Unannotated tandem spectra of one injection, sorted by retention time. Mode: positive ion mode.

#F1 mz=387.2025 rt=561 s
x: [97.0656, 154.1248, 163.1487, 225.0366, 241.0995, 322.3119, 340.3502, 341.1888, 342.2017, 385.2153, 385.2578, 385.3504]
I: [28, 32, 44, 38, 34, 47, 75, 66, 72, 34, 100, 88]

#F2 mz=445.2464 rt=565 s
x: [86.0097, 99.0426, 107.9684, 140.0458, 147.1153, 164.9174, 203.1779, 342.9949, 370.2339, 383.9330, 427.0530, 430.1001, 431.0893, 443.2598, 443.3318]
I: [12, 9, 10, 7, 18, 10, 6, 6, 9, 9, 9, 7, 7, 6, 100]

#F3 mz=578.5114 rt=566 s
x: [121.0979, 143.0453, 169.1070, 177.1131, 192.8978, 193.1999, 271.1247, 282.2852, 310.2965, 379.1712, 390.2636, 403.7546, 511.2518, 575.2915, 575.4060, 576.3944, 576.4875, 578.5082]
I: [5, 7, 6, 8, 6, 5, 6, 6, 6, 5, 7, 6, 5, 6, 36, 10, 8, 100]

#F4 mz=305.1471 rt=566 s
x: [115.1133, 138.9079, 141.0713, 199.1663, 215.1028, 303.1429]
I: [74, 63, 84, 100, 58, 61]

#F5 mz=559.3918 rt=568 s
x: [87.0456, 124.0864, 254.2445, 255.2525, 264.2657, 266.2876, 267.2857, 284.2975, 520.5054, 521.5173, 538.5220, 539.5225, 541.4631, 556.3708, 556.5285, 557.3703, 557.5338, 559.3850]
I: [11, 34, 12, 8, 17, 11, 8, 41, 18, 14, 49, 35, 8, 22, 100, 20, 76, 93]

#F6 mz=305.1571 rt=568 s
x: [82.9444, 90.9763, 107.9671, 113.0579, 148.9971, 286.0562, 303.0460, 303.1029, 303.1424, 303.2956, 305.1545]
I: [6, 11, 11, 10, 7, 6, 10, 10, 12, 5, 100]

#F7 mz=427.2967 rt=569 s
x: [81.0719, 90.9765, 143.1043, 164.1111, 165.0916, 173.1257, 177.0542, 190.9022, 266.2536, 324.0678, 333.2143, 396.2791, 407.0653, 424.4369, 425.3062, 425.4786, 427.3016]
I: [7, 5, 6, 4, 4, 5, 4, 5, 3, 7, 6, 5, 3, 3, 5, 7, 100]

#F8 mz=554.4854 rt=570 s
x: [177.1644, 252.2701, 256.2623, 264.2647, 265.2702, 268.2638, 282.2810, 283.2768, 312.2567, 313.2592, 327.2034, 330.2650, 520.5125, 536.4996, 537.5135, 538.5278, 552.3183, 554.4913]
I: [20, 27, 29, 100, 22, 23, 62, 26, 22, 21, 19, 28, 33, 93, 22, 48, 17, 45]

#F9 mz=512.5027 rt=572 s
x: [81.0686, 117.0938, 229.2332, 255.2481, 256.2661, 275.8785, 284.2908, 313.2741, 344.0525, 435.3788, 444.9212, 465.3751, 494.4192, 494.4860, 509.5882, 510.3281, 510.3904, 512.5082]
I: [15, 30, 12, 13, 87, 11, 25, 13, 22, 12, 14, 13, 15, 51, 12, 14, 41, 100]

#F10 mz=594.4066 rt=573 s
x: [87.0436, 151.0468, 203.1187, 235.1660, 283.2236, 310.3125, 311.2614, 311.3107, 313.2567, 316.1120, 327.3337, 339.2985, 508.9824, 577.5306, 592.3430, 592.4318, 592.5242, 594.4039]
I: [16, 6, 7, 10, 7, 10, 7, 10, 7, 8, 6, 7, 6, 6, 6, 18, 44, 100]

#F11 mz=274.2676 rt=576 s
x: [255.1184, 257.2693]
I: [96, 100]

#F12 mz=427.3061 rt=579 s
x: [139.0604, 156.1384, 165.0908, 177.0880, 201.1607, 236.0501, 247.0536, 319.2993, 320.3058, 345.1835, 383.1463, 421.7842, 425.1200, 425.2142, 425.2743, 427.3035]
I: [6, 4, 6, 5, 3, 4, 3, 4, 5, 4, 3, 3, 3, 4, 3, 100]

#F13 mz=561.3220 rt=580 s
x: [160.9823, 219.2047, 280.2671, 282.2710, 309.2750, 310.3138, 369.2285, 399.2334, 503.3967, 513.4866, 515.2990, 526.4579, 536.3588, 558.4207, 558.4606, 559.3806, 559.5196, 561.3254]
I: [9, 8, 7, 13, 8, 20, 6, 11, 6, 6, 14, 8, 7, 10, 10, 100, 25, 88]

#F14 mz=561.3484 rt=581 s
x: [95.0851, 124.0877, 154.0562, 205.1425, 218.1505, 282.2766, 299.3085, 310.3105, 319.2917, 322.2764, 323.1636, 469.3076, 481.9782, 513.0498, 517.3029, 559.3840, 559.4736, 559.5211]
I: [5, 8, 6, 6, 7, 10, 5, 11, 5, 6, 6, 6, 5, 6, 5, 100, 6, 7]

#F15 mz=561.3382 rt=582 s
x: [117.0921, 124.0847, 282.2765, 285.3134, 309.3238, 310.3134, 354.1027, 391.3511, 400.3255, 500.3490, 505.8965, 513.3226, 515.3165, 533.3605, 539.8048, 558.3687, 559.3810, 559.5253]
I: [5, 15, 7, 5, 8, 9, 5, 6, 5, 5, 6, 8, 12, 6, 6, 7, 100, 16]

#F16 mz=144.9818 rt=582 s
x: [119.9731, 121.9648, 131.9587, 144.9819]
I: [9, 100, 27, 37]

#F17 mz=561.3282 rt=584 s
x: [124.0873, 139.0764, 190.9144, 222.1832, 227.2197, 243.0828, 303.2281, 306.8094, 310.3053, 336.8868, 360.2470, 515.3007, 515.3318, 536.8630, 558.3858, 559.3775, 559.5142, 561.3232]
I: [5, 5, 5, 4, 6, 6, 4, 4, 4, 7, 6, 6, 6, 5, 6, 100, 25, 84]

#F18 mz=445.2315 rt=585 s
x: [95.0868, 138.0560, 176.0335, 180.1109, 239.1584, 249.1247, 295.1997, 300.1550, 327.1229, 327.1550, 335.2947, 341.1924, 342.9999, 361.2866, 399.2407, 400.2344, 443.2951, 443.3288]
I: [13, 11, 15, 12, 16, 11, 11, 13, 11, 14, 16, 12, 11, 11, 100, 13, 60, 94]

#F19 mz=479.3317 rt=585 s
x: [98.9824, 124.9352, 150.9254, 177.1149, 225.0473, 267.1720, 291.1534, 361.1379, 387.2536, 440.9761, 464.5362, 477.3148, 477.4044]
I: [100, 23, 28, 34, 16, 31, 15, 15, 19, 19, 19, 36, 16]

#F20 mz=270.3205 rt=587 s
x: [86.1010, 95.0841, 134.9925, 170.1945, 268.2354, 268.2851]
I: [92, 88, 88, 88, 100, 84]

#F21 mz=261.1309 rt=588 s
x: [90.9751, 206.0921, 217.1105, 238.8780, 261.1324]
I: [4, 4, 7, 5, 100]

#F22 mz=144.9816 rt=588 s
x: [118.0654, 121.9658, 131.9605, 144.9796]
I: [4, 100, 12, 63]

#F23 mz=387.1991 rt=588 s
x: [227.0876, 281.2135, 341.1939, 342.1963, 371.1695, 385.2565, 385.2867, 387.1975]
I: [3, 3, 13, 4, 3, 23, 13, 100]

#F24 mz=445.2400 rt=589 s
x: [107.9686, 140.0469, 146.9134, 165.0920, 166.1348, 184.0701, 216.9281, 225.0408, 341.2030, 357.1789, 399.2333, 400.2396, 427.2408, 441.9330, 442.7451, 443.2976, 443.3268, 445.2439]
I: [5, 6, 4, 4, 5, 4, 6, 5, 4, 3, 17, 4, 5, 3, 4, 28, 27, 100]

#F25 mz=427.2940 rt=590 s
x: [90.9750, 91.9737, 125.0574, 147.0641, 165.0955, 171.1368, 258.9673, 319.2879, 382.3491, 408.3082, 409.2806, 409.3259, 424.4415]
I: [92, 92, 56, 61, 64, 61, 69, 44, 64, 100, 94, 64, 67]

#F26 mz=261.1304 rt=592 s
x: [260.1693, 261.0495, 261.1296]
I: [8, 5, 100]

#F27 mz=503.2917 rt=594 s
x: [90.9776, 165.0878, 215.0848, 217.0494, 239.0758, 315.1428, 336.9922, 357.2001, 361.2765, 386.8301, 399.1949, 399.2305, 415.2417, 441.7758, 443.3417, 457.2703, 461.3096, 501.3295]
I: [18, 20, 18, 23, 16, 18, 24, 24, 16, 24, 15, 50, 16, 19, 18, 42, 18, 100]

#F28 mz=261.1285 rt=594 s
x: [90.9759, 155.1448, 207.0892, 215.1358, 261.1316]
I: [15, 5, 5, 4, 100]

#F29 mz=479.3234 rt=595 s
x: [98.9846, 124.9377, 155.1450, 190.9067, 253.0107, 267.1694, 268.1795, 311.1341, 321.1388, 381.3285, 408.9199, 410.1865, 473.0415, 476.3312, 476.4809, 477.2691, 477.3022, 479.3232]
I: [11, 6, 4, 5, 4, 5, 11, 5, 6, 7, 5, 6, 6, 4, 5, 5, 4, 100]

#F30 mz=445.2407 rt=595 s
x: [172.8661, 193.1539, 205.1090, 241.0869, 342.2081, 399.2470, 400.2403, 427.2111, 443.2668, 443.2972, 443.3374, 445.2379]
I: [3, 4, 3, 3, 4, 4, 3, 5, 4, 14, 27, 100]

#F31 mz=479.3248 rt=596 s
x: [87.0450, 89.0585, 98.9852, 136.0963, 193.0838, 199.0904, 269.1831, 269.8531, 283.2748, 293.1315, 296.1471, 311.1239, 415.1301, 416.2093, 422.1653, 435.3595, 477.3176, 479.3233]
I: [10, 9, 18, 5, 4, 5, 5, 5, 8, 4, 5, 5, 4, 4, 4, 7, 8, 100]

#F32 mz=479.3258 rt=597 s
x: [98.9851, 124.9348, 127.0508, 142.9457, 146.0596, 160.9586, 226.2168, 267.1794, 283.2432, 309.0127, 337.2079, 344.9732, 359.2579, 418.9863, 472.8742, 477.2387, 479.3224]
I: [31, 35, 7, 8, 9, 7, 5, 6, 8, 10, 6, 5, 5, 7, 5, 7, 100]

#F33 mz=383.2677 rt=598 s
x: [135.0800, 153.1254, 160.1216, 177.1626, 203.1233, 235.1932, 236.1493, 249.0817, 321.2915, 322.8723, 339.3139, 339.3502, 341.2008, 344.0023, 360.9935, 381.1534, 381.2116, 381.3263]
I: [62, 55, 67, 52, 90, 52, 55, 60, 88, 57, 67, 57, 71, 71, 71, 79, 98, 100]

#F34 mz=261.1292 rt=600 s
x: [90.9798, 107.9712, 144.0802, 235.0778, 248.8830, 261.1289]
I: [6, 8, 6, 6, 5, 100]

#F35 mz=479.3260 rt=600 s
x: [80.9481, 87.0446, 98.9832, 124.9380, 179.1020, 226.2422, 226.9464, 255.0012, 267.1766, 308.9579, 311.1309, 351.1270, 412.0067, 458.3492, 461.3028, 477.0012, 477.2871, 479.3224]
I: [4, 4, 20, 9, 4, 5, 8, 3, 3, 4, 13, 3, 4, 4, 5, 5, 5, 100]

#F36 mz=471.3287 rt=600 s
x: [87.0415, 88.0761, 90.9766, 103.0398, 148.1171, 162.0156, 171.1402, 173.1035, 189.9017, 235.9955, 283.1767, 308.8013, 425.2786, 468.3580, 469.2028, 469.3190, 469.3530, 471.3306]
I: [4, 4, 3, 5, 3, 3, 2, 3, 3, 3, 3, 4, 3, 3, 5, 3, 5, 100]

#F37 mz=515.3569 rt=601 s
x: [81.0302, 99.0435, 181.9518, 182.0252, 245.1252, 256.2647, 256.8867, 287.1349, 313.2005, 336.8071, 341.1954, 344.9340, 439.9677, 487.3569, 512.5034, 513.2466, 513.3827, 515.3530]
I: [4, 4, 4, 4, 6, 5, 4, 5, 4, 4, 4, 5, 5, 4, 11, 4, 4, 100]

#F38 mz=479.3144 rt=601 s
x: [80.9471, 85.1045, 98.9824, 124.9392, 135.0944, 137.1071, 140.0719, 289.2635, 311.1339, 343.0224, 421.0143, 421.1775, 435.3830, 436.3036, 441.0323, 459.2599, 465.4576, 476.3741]
I: [23, 35, 100, 57, 41, 20, 23, 26, 35, 28, 25, 36, 44, 25, 32, 25, 20, 20]

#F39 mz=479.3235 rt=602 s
x: [82.9437, 98.9829, 123.0835, 124.9372, 125.0937, 229.9995, 244.0905, 271.1340, 311.1299, 314.2844, 413.0016, 421.2508, 435.3543, 442.7804, 459.3489, 476.3290, 477.2816, 479.3223]
I: [6, 16, 6, 5, 6, 7, 4, 5, 10, 4, 9, 6, 11, 5, 8, 5, 8, 100]

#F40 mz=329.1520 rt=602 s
x: [90.9790, 116.0827, 158.9655, 166.9676, 173.0918, 269.1522, 284.8078, 298.3183, 310.3032, 327.2166, 327.3814, 329.1542]
I: [8, 9, 6, 7, 6, 4, 7, 6, 6, 19, 10, 100]

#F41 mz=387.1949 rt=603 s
x: [80.9478, 82.9476, 107.9679, 116.9902, 126.0511, 162.0155, 218.9184, 269.1415, 322.9751, 340.3216, 341.1870, 370.9830, 384.0498, 385.1814, 385.2202, 385.2555, 385.3457, 387.1981]
I: [5, 5, 5, 3, 5, 3, 3, 3, 4, 3, 9, 5, 5, 4, 4, 31, 3, 100]

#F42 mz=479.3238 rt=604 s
x: [98.9839, 124.9331, 184.8910, 212.1376, 232.0022, 234.8302, 238.1639, 267.1713, 271.1233, 272.9744, 311.1373, 315.0070, 337.1467, 416.9397, 435.3568, 460.3076, 476.7583, 479.3238]
I: [11, 5, 6, 8, 4, 6, 3, 8, 3, 4, 9, 4, 4, 5, 7, 6, 6, 100]

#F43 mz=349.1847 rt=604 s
x: [80.9493, 121.0999, 138.9082, 198.9509, 227.1993, 288.0767, 291.1555, 306.9809, 347.1639, 347.2019, 349.1798]
I: [7, 9, 11, 7, 6, 8, 9, 8, 17, 16, 100]

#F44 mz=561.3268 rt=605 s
x: [90.9761, 181.1570, 261.1069, 264.2748, 282.2769, 310.3098, 399.2104, 415.2380, 420.2414, 469.3206, 500.9175, 515.3272, 516.3248, 517.4968, 559.3784, 559.5221, 559.5902, 561.3233]
I: [5, 5, 5, 5, 7, 7, 5, 4, 6, 5, 5, 11, 8, 5, 100, 40, 6, 92]

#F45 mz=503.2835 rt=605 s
x: [87.0539, 141.0624, 184.8895, 196.1037, 231.1390, 279.1881, 297.2551, 333.0105, 399.2395, 438.9648, 457.2788, 458.2667, 498.1147, 499.2409, 500.3760, 500.4703, 501.3387, 503.2860]
I: [4, 4, 4, 4, 5, 4, 4, 4, 5, 4, 16, 5, 5, 4, 5, 4, 11, 100]

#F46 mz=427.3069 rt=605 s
x: [101.0590, 130.9635, 167.0660, 211.0926, 220.8393, 257.1125, 333.0761, 359.0766, 386.9934, 391.2643, 408.3486, 422.7853, 424.4935, 425.0261, 425.2144, 425.2812, 425.4699, 427.3061]
I: [9, 5, 4, 5, 7, 8, 5, 4, 6, 7, 4, 4, 6, 5, 5, 10, 6, 100]

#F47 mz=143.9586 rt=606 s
x: [116.9730, 117.9783, 121.9656, 131.9625, 133.9664]
I: [7, 5, 100, 21, 3]

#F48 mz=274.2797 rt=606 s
x: [107.9684, 131.0638, 205.0468, 235.1250, 256.2654, 263.0437, 269.0434]
I: [67, 57, 59, 37, 100, 76, 65]

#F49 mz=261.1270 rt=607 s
x: [203.0671, 245.1560, 258.8889, 261.1299]
I: [9, 4, 8, 100]

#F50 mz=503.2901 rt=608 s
x: [165.0966, 168.0730, 232.9535, 235.0627, 260.0734, 337.2036, 370.7286, 386.0994, 415.2366, 444.9635, 457.2695, 460.0074, 460.9769, 463.2783, 500.5270, 501.3288, 501.3791, 501.5211]
I: [43, 35, 42, 35, 46, 33, 65, 39, 80, 43, 71, 46, 32, 32, 33, 100, 64, 46]

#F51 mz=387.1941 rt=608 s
x: [80.9463, 82.9455, 135.1170, 162.9943, 177.0719, 198.0726, 216.9278, 219.0549, 341.1944, 342.1941, 344.9751, 346.1713, 346.9849, 385.1628, 385.2567, 385.2907, 387.1989]
I: [4, 2, 3, 3, 4, 3, 3, 2, 13, 4, 3, 3, 3, 3, 19, 9, 100]

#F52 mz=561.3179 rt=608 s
x: [90.9747, 123.0797, 124.0889, 144.0391, 175.1495, 195.1040, 226.1269, 299.3019, 308.2394, 330.8496, 417.2063, 468.2069, 500.1345, 515.3135, 558.3755, 559.3827, 559.5211, 561.3247]
I: [4, 6, 5, 5, 5, 5, 5, 5, 7, 4, 5, 6, 4, 11, 5, 100, 31, 78]

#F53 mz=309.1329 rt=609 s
x: [208.9522, 262.8772, 263.2088, 276.0667, 307.1901, 309.1292]
I: [10, 5, 9, 7, 8, 100]

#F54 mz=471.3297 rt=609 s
x: [136.1209, 137.9707, 171.1384, 251.0475, 301.8641, 348.1731, 348.2486, 360.9122, 404.9843, 409.1342, 410.4850, 453.3769, 468.5031, 468.9751, 469.0421, 469.2687, 469.3481, 471.3290]
I: [5, 4, 6, 3, 6, 6, 5, 3, 4, 4, 5, 6, 6, 6, 8, 7, 3, 100]

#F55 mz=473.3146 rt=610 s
x: [98.9829, 119.9545, 132.0627, 133.0888, 171.1326, 336.9786, 383.1460, 387.9580, 410.9887, 414.8394, 434.9706, 448.8741, 456.0890, 469.5684, 470.4370, 471.3311, 473.3120]
I: [9, 2, 4, 3, 3, 2, 4, 3, 3, 7, 3, 3, 3, 3, 3, 100, 21]

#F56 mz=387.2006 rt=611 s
x: [283.1535, 295.1866, 311.1786, 318.9905, 341.1867, 352.8078, 370.3227, 383.6978, 385.1941, 385.2592, 385.2960, 387.1956]
I: [7, 5, 4, 8, 16, 3, 5, 4, 6, 45, 13, 100]

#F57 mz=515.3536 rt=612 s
x: [137.0981, 147.1275, 155.0728, 193.1238, 207.0299, 283.2648, 295.0724, 397.8051, 469.2412, 469.3118, 469.3593, 471.7924, 473.1928, 512.3671, 512.5076, 513.3340, 513.3973, 515.3526]
I: [6, 6, 5, 5, 7, 4, 5, 7, 4, 8, 9, 4, 4, 10, 12, 9, 6, 100]

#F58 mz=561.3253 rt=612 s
x: [124.0906, 162.9077, 173.1519, 234.1727, 278.2841, 363.2693, 416.2323, 459.2850, 466.3272, 469.3143, 479.3276, 485.5001, 515.3165, 516.3191, 559.1359, 559.3843, 559.5172, 561.3266]
I: [7, 4, 6, 5, 4, 7, 4, 6, 5, 9, 9, 4, 10, 6, 5, 75, 31, 100]

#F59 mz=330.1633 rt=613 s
x: [90.9761, 149.0632, 283.1458, 284.1647, 288.9124, 312.2929, 312.3347]
I: [58, 65, 81, 100, 44, 65, 84]

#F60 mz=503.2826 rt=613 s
x: [298.9923, 305.1145, 318.9938, 331.0226, 365.2589, 369.2211, 399.2176, 422.9462, 436.9738, 439.1880, 457.2474, 457.2851, 458.2926, 500.3022, 501.2775, 501.3431, 501.3942, 503.2795]
I: [7, 5, 4, 6, 5, 7, 5, 4, 5, 5, 5, 22, 8, 6, 7, 14, 6, 100]

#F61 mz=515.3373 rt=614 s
x: [194.0710, 218.9210, 233.1346, 289.1464, 426.7964, 430.8034, 469.3219, 470.3120, 476.8972, 478.0141, 479.3498, 490.0565, 499.8867, 512.5093, 513.3321, 513.3926]
I: [37, 70, 61, 48, 35, 54, 57, 46, 54, 46, 43, 43, 100, 85, 89, 65]

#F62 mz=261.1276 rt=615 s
x: [90.9789, 91.9798, 113.0561, 199.0636, 217.1597, 226.1368, 233.9018, 261.1312]
I: [11, 4, 3, 2, 3, 4, 3, 100]

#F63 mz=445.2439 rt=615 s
x: [153.0489, 200.0573, 205.1824, 258.7887, 291.0844, 341.2002, 366.2371, 377.9502, 399.2274, 418.9908, 425.3272, 428.3489, 442.3142, 443.1039, 443.3010, 445.2400]
I: [3, 5, 5, 4, 4, 16, 3, 4, 10, 4, 5, 3, 4, 5, 28, 100]

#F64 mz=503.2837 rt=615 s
x: [90.9792, 164.0695, 173.1144, 195.9843, 198.0088, 285.9833, 298.9664, 341.1935, 343.1741, 399.2458, 437.2307, 443.0044, 457.2777, 458.2733, 501.1671, 501.3127, 501.3668, 503.2818]
I: [8, 6, 6, 6, 8, 4, 9, 4, 6, 4, 5, 6, 21, 7, 5, 8, 11, 100]

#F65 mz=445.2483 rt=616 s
x: [116.0665, 139.0765, 140.9753, 167.0680, 199.7748, 225.0380, 227.0701, 307.2342, 319.1159, 322.9680, 331.0482, 342.2048, 364.9709, 399.1698, 399.2389, 400.2328, 427.2827, 443.2983]
I: [12, 10, 10, 8, 11, 7, 10, 11, 9, 10, 10, 8, 9, 7, 25, 7, 7, 100]

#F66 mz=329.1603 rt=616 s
x: [90.9781, 147.9787, 192.9201, 237.1400, 259.1289, 283.1588, 287.9890, 295.2437, 308.8793, 310.2961, 327.2225, 329.1562]
I: [26, 11, 10, 10, 5, 5, 6, 12, 8, 6, 11, 100]

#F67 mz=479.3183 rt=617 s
x: [133.0868, 174.1367, 175.0283, 223.1371, 353.1849, 366.1604, 460.2750, 471.3552, 476.3646, 477.2859, 477.3326]
I: [81, 53, 92, 94, 100, 72, 83, 61, 50, 100, 81]

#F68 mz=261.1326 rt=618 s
x: [90.9749, 108.0536, 123.9413, 124.0847, 173.0098, 179.1059, 189.0851, 261.1311]
I: [21, 5, 6, 6, 5, 5, 6, 100]

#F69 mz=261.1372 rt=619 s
x: [129.0667, 204.1452, 229.1148]
I: [77, 74, 100]

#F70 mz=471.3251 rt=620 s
x: [118.9685, 145.0836, 191.0619, 203.1262, 217.0509, 304.1219, 335.2186, 352.1721, 354.1176, 400.9788, 402.9539, 404.1624, 430.9890, 436.9695, 467.5342, 468.5368, 469.3698, 471.3271]
I: [3, 3, 4, 3, 5, 3, 4, 4, 3, 4, 4, 3, 4, 4, 5, 6, 6, 100]

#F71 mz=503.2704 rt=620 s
x: [89.0557, 121.0258, 126.0298, 213.1103, 216.9257, 233.1654, 311.1807, 386.8336, 387.1992, 398.1034, 399.2358, 416.2475, 437.2519, 457.2816, 459.2838, 462.9839, 501.3230, 501.3739]
I: [44, 41, 33, 35, 41, 40, 40, 34, 43, 36, 100, 45, 51, 84, 48, 52, 67, 57]

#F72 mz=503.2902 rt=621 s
x: [241.0465, 251.0066, 365.0188, 399.2418, 412.2749, 427.2693, 428.2473, 437.1877, 457.1349, 457.3104, 460.9914, 498.0403, 499.3324, 500.4620, 501.1876, 501.2260, 501.3455, 503.2852]
I: [4, 4, 5, 3, 4, 4, 4, 6, 4, 5, 4, 5, 4, 4, 3, 5, 12, 100]

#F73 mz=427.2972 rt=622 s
x: [147.9870, 190.0407, 190.9670, 204.9866, 243.0262, 347.1835, 361.0322, 369.1939, 379.3082, 385.1961, 389.2804, 408.3076, 427.3005]
I: [6, 4, 5, 5, 5, 6, 4, 10, 4, 7, 7, 7, 100]

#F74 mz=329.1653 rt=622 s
x: [90.9770, 95.0139, 132.9880, 160.9664, 233.9096, 258.8894, 261.0792, 261.1271, 283.1595, 311.1320, 327.1806, 327.2145, 327.3808]
I: [100, 31, 37, 31, 17, 26, 19, 28, 37, 19, 24, 26, 20]

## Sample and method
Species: Homo sapiens
MS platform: maXis impact HD
Preparation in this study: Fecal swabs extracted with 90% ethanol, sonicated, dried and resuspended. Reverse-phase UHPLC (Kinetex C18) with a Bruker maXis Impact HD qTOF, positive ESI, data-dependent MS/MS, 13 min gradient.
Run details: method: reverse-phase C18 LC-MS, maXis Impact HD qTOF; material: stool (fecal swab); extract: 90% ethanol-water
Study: American Gut Phase 1 - Metabolomics
